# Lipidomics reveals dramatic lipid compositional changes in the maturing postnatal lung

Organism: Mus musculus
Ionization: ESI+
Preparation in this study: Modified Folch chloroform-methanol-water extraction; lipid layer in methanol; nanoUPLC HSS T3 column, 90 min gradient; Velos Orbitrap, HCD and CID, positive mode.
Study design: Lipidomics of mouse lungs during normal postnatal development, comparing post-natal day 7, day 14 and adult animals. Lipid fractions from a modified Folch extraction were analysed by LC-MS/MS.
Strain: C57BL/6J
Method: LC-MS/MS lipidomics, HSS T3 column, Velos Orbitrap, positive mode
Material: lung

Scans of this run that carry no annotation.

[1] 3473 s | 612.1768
Peak: 149.044 / 25
Peak: 167.054 / 8
Peak: 221.083 / 26
Peak: 223.079 / 15
Peak: 239.093 / 21
Peak: 281.050 / 10
Peak: 285.008 / 32
Peak: 286.008 / 12
Peak: 287.005 / 24
Peak: 299.060 / 23
Peak: 300.061 / 12
Peak: 301.057 / 17
Peak: 355.068 / 59
Peak: 356.069 / 42
Peak: 357.066 / 100
Peak: 402.979 / 13
Peak: 417.033 / 10
Peak: 420.990 / 10

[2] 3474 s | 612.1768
Peak: 221.075 / 5
Peak: 221.987 / 2
Peak: 223.114 / 2
Peak: 266.993 / 1
Peak: 268.999 / 2
Peak: 281.081 / 4
Peak: 281.987 / 2
Peak: 282.964 / 4
Peak: 355.050 / 51
Peak: 356.068 / 40
Peak: 357.042 / 100
Peak: 371.156 / 3
Peak: 372.234 / 3
Peak: 373.064 / 5
Peak: 417.104 / 2
Peak: 491.067 / 2
Peak: 579.110 / 9
Peak: 595.156 / 6

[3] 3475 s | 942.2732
Peak: 269.928 / 10
Peak: 282.214 / 10
Peak: 331.927 / 9
Peak: 342.222 / 28
Peak: 342.961 / 19
Peak: 344.041 / 10
Peak: 357.070 / 27
Peak: 371.337 / 21
Peak: 429.138 / 29
Peak: 430.109 / 13
Peak: 431.097 / 51
Peak: 654.132 / 20
Peak: 717.701 / 9
Peak: 759.650 / 20
Peak: 892.450 / 27
Peak: 893.239 / 100
Peak: 896.051 / 10
Peak: 907.097 / 42

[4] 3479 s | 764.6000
Peak: 124.999 / 3
Peak: 184.072 / 100
Peak: 185.076 / 24
Peak: 186.076 / 10

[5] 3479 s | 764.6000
Peak: 184.003 / 100
Peak: 185.008 / 29
Peak: 186.019 / 11
Peak: 264.202 / 1
Peak: 525.392 / 1
Peak: 526.437 / 1
Peak: 584.694 / 1

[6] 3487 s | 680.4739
Peak: 183.970 / 12
Peak: 185.106 / 4
Peak: 236.981 / 2
Peak: 239.269 / 4
Peak: 342.892 / 3
Peak: 375.314 / 5
Peak: 393.707 / 4
Peak: 412.422 / 6
Peak: 466.532 / 2
Peak: 469.482 / 4
Peak: 511.501 / 2
Peak: 532.367 / 3
Peak: 535.516 / 5
Peak: 539.645 / 10
Peak: 567.299 / 4
Peak: 607.779 / 5
Peak: 662.586 / 19
Peak: 663.528 / 100

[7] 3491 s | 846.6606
Peak: 183.997 / 26
Peak: 478.371 / 2
Peak: 480.377 / 2
Peak: 506.467 / 2
Peak: 507.238 / 1
Peak: 508.426 / 1
Peak: 564.231 / 2
Peak: 661.656 / 11
Peak: 687.824 / 2
Peak: 705.587 / 100
Peak: 706.507 / 3
Peak: 785.479 / 1
Peak: 786.639 / 6
Peak: 787.632 / 15
Peak: 788.615 / 30
Peak: 828.702 / 5
Peak: 829.433 / 1

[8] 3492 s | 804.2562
Peak: 104.106 / 3
Peak: 124.999 / 6
Peak: 139.015 / 6
Peak: 163.061 / 1
Peak: 184.072 / 100
Peak: 185.076 / 9
Peak: 186.077 / 5
Peak: 198.088 / 36
Peak: 199.091 / 5
Peak: 223.062 / 2
Peak: 237.078 / 43
Peak: 311.097 / 2
Peak: 620.556 / 1

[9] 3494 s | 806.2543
Peak: 124.998 / 2
Peak: 135.098 / 2
Peak: 148.963 / 2
Peak: 184.072 / 100
Peak: 185.075 / 11
Peak: 219.147 / 2
Peak: 237.077 / 85
Peak: 238.077 / 20
Peak: 239.074 / 20
Peak: 252.109 / 2
Peak: 274.103 / 2
Peak: 299.261 / 2
Peak: 311.096 / 5
Peak: 313.095 / 3
Peak: 327.359 / 2
Peak: 624.268 / 2

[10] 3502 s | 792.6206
Peak: 124.999 / 4
Peak: 184.072 / 100
Peak: 185.075 / 36
Peak: 186.076 / 38
Peak: 187.080 / 8
Peak: 188.081 / 1

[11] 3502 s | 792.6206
Peak: 183.997 / 100
Peak: 184.984 / 37
Peak: 185.982 / 52
Peak: 186.997 / 13
Peak: 188.142 / 3
Peak: 406.356 / 2
Peak: 506.429 / 3
Peak: 507.371 / 2
Peak: 508.361 / 2
Peak: 527.383 / 3
Peak: 528.491 / 3
Peak: 612.767 / 6
Peak: 637.638 / 4
Peak: 651.562 / 34
Peak: 733.550 / 5
Peak: 734.756 / 3
Peak: 749.497 / 8
Peak: 774.841 / 2

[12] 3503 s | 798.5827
Peak: 91.054 / 2
Peak: 93.069 / 1
Peak: 95.085 / 2
Peak: 104.106 / 1
Peak: 105.069 / 1
Peak: 109.100 / 1
Peak: 119.085 / 2
Peak: 124.999 / 3
Peak: 184.072 / 100
Peak: 185.076 / 10
Peak: 186.076 / 3
Peak: 203.177 / 1
Peak: 655.558 / 2
Peak: 656.567 / 3
Peak: 657.568 / 31

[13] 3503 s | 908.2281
Peak: 149.044 / 11
Peak: 167.055 / 3
Peak: 172.131 / 2
Peak: 184.072 / 5
Peak: 209.806 / 2
Peak: 223.062 / 14
Peak: 225.042 / 13
Peak: 268.977 / 3
Peak: 281.049 / 18
Peak: 285.008 / 45
Peak: 299.060 / 34
Peak: 341.016 / 15
Peak: 355.068 / 100
Peak: 359.026 / 41
Peak: 369.956 / 2
Peak: 371.100 / 3
Peak: 415.035 / 4
Peak: 429.084 / 8

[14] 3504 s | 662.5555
Peak: 296.292 / 2
Peak: 313.277 / 8
Peak: 314.227 / 14
Peak: 315.234 / 6
Peak: 339.353 / 2
Peak: 340.262 / 2
Peak: 341.281 / 2
Peak: 387.322 / 3
Peak: 388.274 / 9
Peak: 389.269 / 6
Peak: 627.563 / 14
Peak: 644.638 / 5
Peak: 645.550 / 100
Peak: 646.430 / 2

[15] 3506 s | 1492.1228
Peak: 605.589 / 100
Peak: 704.719 / 17
Peak: 720.639 / 8
Peak: 746.046 / 16
Peak: 746.716 / 60
Peak: 760.677 / 7
Peak: 774.517 / 2
Peak: 786.555 / 5
Peak: 788.823 / 12
Peak: 789.695 / 3
Peak: 812.523 / 4
Peak: 873.611 / 3
Peak: 887.619 / 8
Peak: 930.048 / 3
Peak: 971.992 / 9
Peak: 972.850 / 12
Peak: 1351.031 / 5
Peak: 1433.181 / 3

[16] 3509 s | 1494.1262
Peak: 605.662 / 20
Peak: 606.551 / 24
Peak: 607.499 / 10
Peak: 706.583 / 100
Peak: 707.530 / 4
Peak: 720.589 / 10
Peak: 732.631 / 4
Peak: 734.576 / 5
Peak: 746.697 / 6
Peak: 747.545 / 11
Peak: 748.661 / 10
Peak: 760.756 / 7
Peak: 762.628 / 11
Peak: 788.598 / 79
Peak: 789.712 / 5
Peak: 802.731 / 13
Peak: 889.670 / 2
Peak: 971.603 / 3

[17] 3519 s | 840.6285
Peak: 183.973 / 100
Peak: 184.953 / 27
Peak: 186.089 / 9
Peak: 525.383 / 1
Peak: 655.579 / 55
Peak: 657.684 / 1
Peak: 678.619 / 1
Peak: 699.557 / 22
Peak: 700.608 / 1
Peak: 742.671 / 3
Peak: 781.625 / 4
Peak: 797.582 / 1
Peak: 822.695 / 2

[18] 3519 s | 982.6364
Peak: 325.146 / 4
Peak: 328.119 / 5
Peak: 343.316 / 3
Peak: 348.320 / 4
Peak: 355.072 / 4
Peak: 356.212 / 3
Peak: 375.033 / 6
Peak: 378.265 / 6
Peak: 429.118 / 6
Peak: 574.939 / 10
Peak: 643.707 / 4
Peak: 695.480 / 8
Peak: 788.706 / 100
Peak: 789.486 / 3
Peak: 864.646 / 4
Peak: 910.543 / 5
Peak: 923.006 / 11
Peak: 963.737 / 5

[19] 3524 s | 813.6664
Peak: 184.006 / 100
Peak: 185.000 / 21
Peak: 186.065 / 9
Peak: 628.681 / 1
Peak: 753.566 / 2
Peak: 754.620 / 3
Peak: 793.826 / 1
Peak: 795.665 / 22

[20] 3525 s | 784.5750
Peak: 184.003 / 20
Peak: 579.596 / 1
Peak: 601.547 / 16
Peak: 643.606 / 33
Peak: 724.609 / 2
Peak: 725.558 / 100
Peak: 741.502 / 6

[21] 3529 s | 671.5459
Peak: 295.308 / 4
Peak: 296.239 / 6
Peak: 297.327 / 4
Peak: 313.211 / 17
Peak: 314.202 / 23
Peak: 315.296 / 12
Peak: 339.271 / 19
Peak: 340.253 / 35
Peak: 341.252 / 20
Peak: 370.259 / 4
Peak: 371.323 / 4
Peak: 387.307 / 13
Peak: 388.263 / 32
Peak: 389.270 / 18
Peak: 561.624 / 4
Peak: 579.561 / 5
Peak: 597.556 / 3
Peak: 653.553 / 100

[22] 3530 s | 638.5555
Peak: 283.280 / 1
Peak: 337.260 / 9
Peak: 338.208 / 14
Peak: 339.278 / 20
Peak: 340.246 / 18
Peak: 341.256 / 13
Peak: 601.816 / 2
Peak: 602.648 / 3
Peak: 603.549 / 97
Peak: 604.504 / 3
Peak: 620.755 / 11
Peak: 621.520 / 100

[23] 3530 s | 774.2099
Peak: 124.999 / 2
Peak: 164.007 / 1
Peak: 184.072 / 100
Peak: 185.076 / 11
Peak: 237.077 / 28
Peak: 311.096 / 2
Peak: 650.580 / 14
Peak: 731.487 / 2

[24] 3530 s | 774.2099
Peak: 184.040 / 57
Peak: 185.048 / 5
Peak: 207.103 / 6
Peak: 237.052 / 100
Peak: 267.068 / 4
Peak: 311.065 / 15
Peak: 355.041 / 16
Peak: 371.073 / 21
Peak: 385.121 / 8
Peak: 429.144 / 8
Peak: 459.184 / 6
Peak: 503.045 / 5
Peak: 605.622 / 9
Peak: 631.528 / 7
Peak: 632.587 / 63
Peak: 633.614 / 46
Peak: 650.618 / 33
Peak: 731.460 / 7

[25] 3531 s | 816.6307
Peak: 184.000 / 94
Peak: 185.037 / 22
Peak: 186.040 / 7
Peak: 432.327 / 2
Peak: 550.325 / 1
Peak: 551.415 / 1
Peak: 552.466 / 1
Peak: 631.591 / 12
Peak: 633.475 / 1
Peak: 673.575 / 9
Peak: 674.661 / 14
Peak: 675.589 / 100
Peak: 676.745 / 2
Peak: 757.513 / 4
Peak: 773.614 / 4
Peak: 794.777 / 1
Peak: 798.785 / 3

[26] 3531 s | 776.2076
Peak: 163.060 / 2
Peak: 164.007 / 2
Peak: 184.072 / 45
Peak: 185.076 / 5
Peak: 186.076 / 1
Peak: 237.077 / 100
Peak: 238.078 / 24
Peak: 239.074 / 25
Peak: 299.059 / 2
Peak: 311.096 / 5
Peak: 312.094 / 2
Peak: 313.095 / 2
Peak: 355.068 / 1
Peak: 356.064 / 1
Peak: 357.063 / 1
Peak: 651.582 / 6
Peak: 652.591 / 2
Peak: 733.512 / 2

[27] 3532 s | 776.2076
Peak: 184.000 / 23
Peak: 207.006 / 9
Peak: 237.021 / 100
Peak: 237.982 / 40
Peak: 239.039 / 38
Peak: 311.045 / 10
Peak: 313.168 / 8
Peak: 354.978 / 14
Peak: 357.065 / 12
Peak: 371.011 / 17
Peak: 372.104 / 11
Peak: 373.126 / 14
Peak: 385.216 / 23
Peak: 392.254 / 43
Peak: 461.107 / 8
Peak: 651.648 / 28
Peak: 733.577 / 11
Peak: 758.462 / 10

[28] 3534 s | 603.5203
Peak: 263.258 / 18
Peak: 264.226 / 17
Peak: 265.176 / 21
Peak: 266.198 / 16
Peak: 319.213 / 17
Peak: 320.288 / 22
Peak: 321.297 / 18
Peak: 339.288 / 14
Peak: 340.244 / 17
Peak: 510.464 / 22
Peak: 511.455 / 32
Peak: 528.505 / 44
Peak: 529.462 / 74
Peak: 545.672 / 12
Peak: 546.519 / 58
Peak: 547.509 / 100
Peak: 584.515 / 17
Peak: 585.548 / 43

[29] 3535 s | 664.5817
Peak: 184.041 / 1
Peak: 551.351 / 4
Peak: 552.326 / 13
Peak: 607.470 / 15
Peak: 608.415 / 100
Peak: 609.495 / 2

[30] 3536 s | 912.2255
Peak: 281.070 / 37
Peak: 341.031 / 38
Peak: 342.977 / 52
Peak: 355.093 / 38
Peak: 356.095 / 41
Peak: 357.016 / 88
Peak: 358.068 / 36
Peak: 372.062 / 50
Peak: 373.135 / 100
Peak: 374.082 / 41
Peak: 431.051 / 66
Peak: 432.114 / 42
Peak: 446.062 / 46
Peak: 447.077 / 79
Peak: 448.027 / 42
Peak: 449.045 / 37
Peak: 852.568 / 83
Peak: 853.505 / 86
